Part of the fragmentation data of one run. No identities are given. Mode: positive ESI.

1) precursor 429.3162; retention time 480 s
++++ (60-100%):
311.2969
+++ (25-60%):
89.0608 133.0877 177.1119
++ (5-25%):
81.0718 95.0879 97.0987 102.0697 111.1171 121.1038 137.1396 164.0961 171.1411 221.1409 228.2067 239.1457 247.2475 273.2242 310.1358 312.3055 319.2899 325.3138 367.3336 377.2123 393.4343 427.2978 427.3644 427.4591
+ (0-5%):
415.2505

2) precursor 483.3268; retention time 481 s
++++ (60-100%):
483.3302
++ (5-25%):
81.0330 89.0624 104.9879 125.1330 133.0830 139.1524 151.1133 197.1733 197.1926 219.1233 245.0478 245.1523 250.1988 269.1549 307.2705 311.3003 463.3860 481.5500
+ (0-5%):
81.0710 87.0447 423.3410

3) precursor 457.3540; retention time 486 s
++++ (60-100%):
311.2943 457.3564
+++ (25-60%):
312.2998
++ (5-25%):
105.0679 131.0719 139.0985 153.0111 199.1495 221.1378 260.0601 263.2353 265.1560 307.9992 313.3078 343.7639 387.7361 395.3177 422.1895 439.0775 454.3414 455.3326

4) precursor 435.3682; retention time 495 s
++++ (60-100%):
98.9847 311.2939
++ (5-25%):
95.0896 116.9956 312.3001
+ (0-5%):
80.0569 85.1026 96.0933 99.1195 103.1246 121.1014 130.0813 133.0785 196.9766 200.0083 200.1804 210.9929 212.9761 213.0063 215.0084 249.1503 267.1700 284.2713 313.2967 432.3100 433.3002

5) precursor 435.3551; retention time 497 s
++++ (60-100%):
98.9851
++ (5-25%):
116.9944 311.2968 433.2927
+ (0-5%):
100.9864 123.1186 133.0970 136.0912 164.9828 180.9403 182.9858 197.0120 210.9866 213.0115 214.9515 227.1981 229.0048 267.1671 297.1072 300.8056 311.2625 312.2861 313.0304 317.3296 359.0094 432.3608

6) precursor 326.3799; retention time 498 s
++++ (60-100%):
326.3801
++ (5-25%):
95.0837 109.1012 119.0305 133.1025 134.0914 137.1364 139.1527 161.1358 171.1191 186.2197 227.2007 241.1893 282.2710 284.3020 284.8767 324.3204
+ (0-5%):
142.0731 145.0883 255.2153

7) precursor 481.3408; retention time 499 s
++++ (60-100%):
123.1195 131.0868 283.2532 311.2978 312.3058 464.2993
+++ (25-60%):
147.1173 191.1754 209.1878 230.1274 241.1953 391.2296 406.3340 419.7096 422.1389 479.3349

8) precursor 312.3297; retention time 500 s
++++ (60-100%):
312.3285
++ (5-25%):
139.1097 144.0822 187.1497 268.2999 281.0417 288.9122

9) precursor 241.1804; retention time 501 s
++++ (60-100%):
85.1032
+++ (25-60%):
184.3798

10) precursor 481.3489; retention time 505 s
++++ (60-100%):
481.3530
++ (5-25%):
82.0717 87.0479 167.1077 199.1684 210.2275 314.2390 361.3555 363.3540 422.2142 427.2393 479.1967
+ (0-5%):
226.2186 244.0443 288.0598 339.3210 359.2134 359.3579 363.3152 420.2393 462.3712 479.3134 479.4006

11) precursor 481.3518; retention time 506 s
++++ (60-100%):
481.3508
++ (5-25%):
85.1009 87.0457 89.0582 97.0623 109.1032 133.0890 141.1611 145.1035 227.1582 239.2194 255.1714 282.2956 283.1829 311.3083 312.2986 381.3301
+ (0-5%):
79.0538 103.0399 109.0663 127.1454 187.1492 199.1684 227.2045 255.2377 357.3549 464.1718 466.3329 478.3426 479.2790 479.3322

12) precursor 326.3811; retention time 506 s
++++ (60-100%):
326.3790
+++ (25-60%):
284.2985
++ (5-25%):
131.0854 145.1050 186.2252 229.1991 285.2952
+ (0-5%):
173.1303 201.1495 269.2227 283.2388 324.3383

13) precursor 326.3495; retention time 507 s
++++ (60-100%):
284.2958
+++ (25-60%):
186.2218
++ (5-25%):
84.0792 85.1005 111.0779 115.0843 148.8874 169.1028 185.1422 201.1647 215.1835 227.1792 266.2810 270.1410 282.3191 284.2571 285.2946 320.9566
+ (0-5%):
138.1311 187.1376 229.1962 240.2683 244.2165 255.1353 268.2957 286.3196 309.2599

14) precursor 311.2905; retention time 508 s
++++ (60-100%):
311.2947
+ (0-5%):
107.0898 112.0404 113.0993 153.1637 293.2847 309.1280 309.2715

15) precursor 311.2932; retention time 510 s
++++ (60-100%):
311.2975
+ (0-5%):
91.0546 95.0774 109.1023 183.1405 270.2506 283.1669

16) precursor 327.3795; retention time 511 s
++++ (60-100%):
284.2988
+++ (25-60%):
327.3827
++ (5-25%):
77.0029 98.9825 173.1358 177.1134 179.0901 186.2217 187.1423 199.1483 202.1667 215.1787 239.0712 270.1341 272.1680 285.3029 311.2800

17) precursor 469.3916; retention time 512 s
++++ (60-100%):
469.3895
+++ (25-60%):
467.3351
++ (5-25%):
467.5163
+ (0-5%):
81.0713 121.1047 135.0866 137.0109 137.1355 151.1470 159.1168 207.1655 239.1493 271.2201 275.2696 290.1318 291.3096 297.1490 311.2950 332.1743 341.2956 348.9857 361.1981 361.7598 409.3102 411.2021 424.3500 466.3035 466.4896 466.5364 467.2341 467.4095 467.4827

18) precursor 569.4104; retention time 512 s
++++ (60-100%):
569.4026
++ (5-25%):
115.1114 173.1508 214.1572 227.2026
+ (0-5%):
81.0317 89.0641 101.0975 107.0832 117.0905 133.0896 137.1067 157.1370 175.1375 185.1356 187.1280 192.1351 192.1812 213.0740 215.1662 231.1932 233.1764 247.2548 261.2012 265.2541 269.7204 275.1105 283.2826 284.2617 291.2167 310.3176 311.2149 311.3032 530.4954 561.4025 566.4083

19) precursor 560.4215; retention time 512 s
++++ (60-100%):
557.4376
+++ (25-60%):
117.0918 558.4418
++ (5-25%):
108.0889 115.1127 171.1379 173.1565 175.1361 199.1338 200.1361 227.2022 233.1725 283.2618 311.2951 558.3918
+ (0-5%):
81.0707 87.0432 101.0976 102.0759 103.0734 115.0734 123.1173 131.0976 137.1070 149.1307 160.1214 185.1526 202.1492 276.2155 289.2337 312.3007 339.3200 481.2672 506.5172 510.4608 541.3957

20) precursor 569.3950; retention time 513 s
++++ (60-100%):
569.4029
++ (5-25%):
173.1572 185.1335 227.2044 243.1775 265.2525 311.2927
+ (0-5%):
81.0323 81.0715 113.1007 115.0748 115.1118 117.0864 124.8987 139.1074 144.1087 155.1004 175.1502 214.1551 231.1909 261.2006 266.2508 283.2581 284.2638 289.2434 310.3122 328.2758 330.3229 339.3338 490.0104 501.8843 545.3600 551.1172 566.4132 566.5042 567.7872

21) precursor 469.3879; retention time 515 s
++++ (60-100%):
469.3890
++ (5-25%):
466.2999 466.5446 467.3041 467.3445 467.5063
+ (0-5%):
80.9739 163.1478 177.1075 191.1881 195.1191 201.1596 203.1802 212.1157 227.2004 231.2146 231.2472 239.1183 245.0455 257.1355 264.1378 311.2896 317.1535 329.2016 380.3102 449.3639 452.4327 454.3209 462.8419 466.3835 466.5007

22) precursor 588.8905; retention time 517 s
++++ (60-100%):
227.2019
+++ (25-60%):
588.8885
++ (5-25%):
89.0610 95.0859 115.1096 117.0900 133.0877 135.1108 228.2009 233.1821 311.2976 327.3410 346.3510 527.4153 585.3968 585.4356 585.9023 586.0491 586.3909 586.4208
+ (0-5%):
123.1141 160.1117 161.1203 173.1062 194.1494 199.1332 210.1115 215.1461 229.2081 247.1679 276.2505 345.3655 425.3146 525.4319 537.9633 551.3292

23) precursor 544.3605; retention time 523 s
++++ (60-100%):
544.3586
++ (5-25%):
101.0604 111.1205 117.0904 159.1011 171.0967 172.0984 177.1127 183.1731 199.1409 207.9530 219.1248 226.1851 227.2023 255.2350 273.8677 277.2030 277.2705 283.2593 301.0557 307.3038 407.3112 422.0354 541.3759 541.4078 541.8966 542.4106
+ (0-5%):
171.1397 175.1357 236.1474 302.0575 307.2619 415.3763 437.2357 541.8550

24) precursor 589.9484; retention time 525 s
++++ (60-100%):
199.1706 227.2012 255.2335
+++ (25-60%):
117.0905 171.1392
++ (5-25%):
115.1123 117.0573 118.0920 173.1518 175.1349 228.2038 233.1737 256.2375 311.2946 586.4353 587.4355
+ (0-5%):
83.0875 99.0812 108.0874 137.1335 146.0964 171.0885 172.1344 174.1452 200.1688 215.1664 234.1740 310.3057 339.3355 349.0437 431.3471 452.7062 575.4415 576.4747 587.5607 588.3910

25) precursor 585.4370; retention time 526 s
++++ (60-100%):
585.4324
+++ (25-60%):
583.4168
++ (5-25%):
86.0611 87.0429 115.1126 117.0928 133.0875 173.1562 175.1342 211.1511 233.1763 235.2403 254.1110 323.2648 343.6893 405.3676 460.8171 465.3986 469.3865 582.3930
+ (0-5%):
109.0998 121.1026 135.1036 144.1002 166.1282 179.1812 192.1043 217.1062 236.1814 242.2852 299.1828 345.3530 346.3579 456.9860 473.1570 579.1830

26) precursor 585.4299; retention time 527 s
++++ (60-100%):
585.4348
++ (5-25%):
79.0546 101.0604 107.0865 115.1129 117.0543 117.0898 149.1269 173.1616 175.1336 345.3541 583.4056
+ (0-5%):
86.0626 94.0741 95.0826 109.1012 131.0732 135.1254 144.1059 159.0768 175.1003 199.1360 231.2016 251.1717 255.1849 268.9319 275.2447 282.2840 310.9977 312.2932 331.2561 487.3179 525.4158 558.0112 582.5842 582.6057

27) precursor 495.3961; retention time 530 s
++++ (60-100%):
98.9851
+++ (25-60%):
267.1701 435.3603
++ (5-25%):
85.1059 87.0423 112.1243 116.9984 118.0927 135.1161 187.0405 192.0349 222.0184 243.1932 270.3201 285.1755 310.3125 360.3796 373.3788 377.3661 408.3658 433.3443 434.3683 434.9316 435.2209 448.4039 457.3406 479.3859 492.5205 493.1655 493.2901 493.3936

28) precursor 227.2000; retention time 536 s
++++ (60-100%):
227.2023
++ (5-25%):
98.0658 113.9432 123.9123
+ (0-5%):
123.0583

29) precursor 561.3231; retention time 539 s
++++ (60-100%):
282.2804 310.3103
+++ (25-60%):
561.3282
++ (5-25%):
124.0899 281.2940 299.3023 309.3259 327.3337 559.3781 559.4221
+ (0-5%):
87.0460 102.0709 115.0777 117.0957 121.1032 127.8486 133.0849 186.8559 200.1279 212.1527 215.1297 255.2712 267.1604 283.2648 310.1740 311.0709 312.2599 319.3470 329.1895 335.2581 371.2526 442.3520 485.1187 516.3235 554.3782 558.4039

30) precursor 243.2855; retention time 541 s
++++ (60-100%):
85.1040 243.2893
++ (5-25%):
226.1492

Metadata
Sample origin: Homo sapiens
Acquired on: maXis impact HD
Material: stool (fecal swab)
Method: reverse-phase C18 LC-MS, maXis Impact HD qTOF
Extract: 90% ethanol-water
Title: American Gut Phase 1 - Metabolomics
Repository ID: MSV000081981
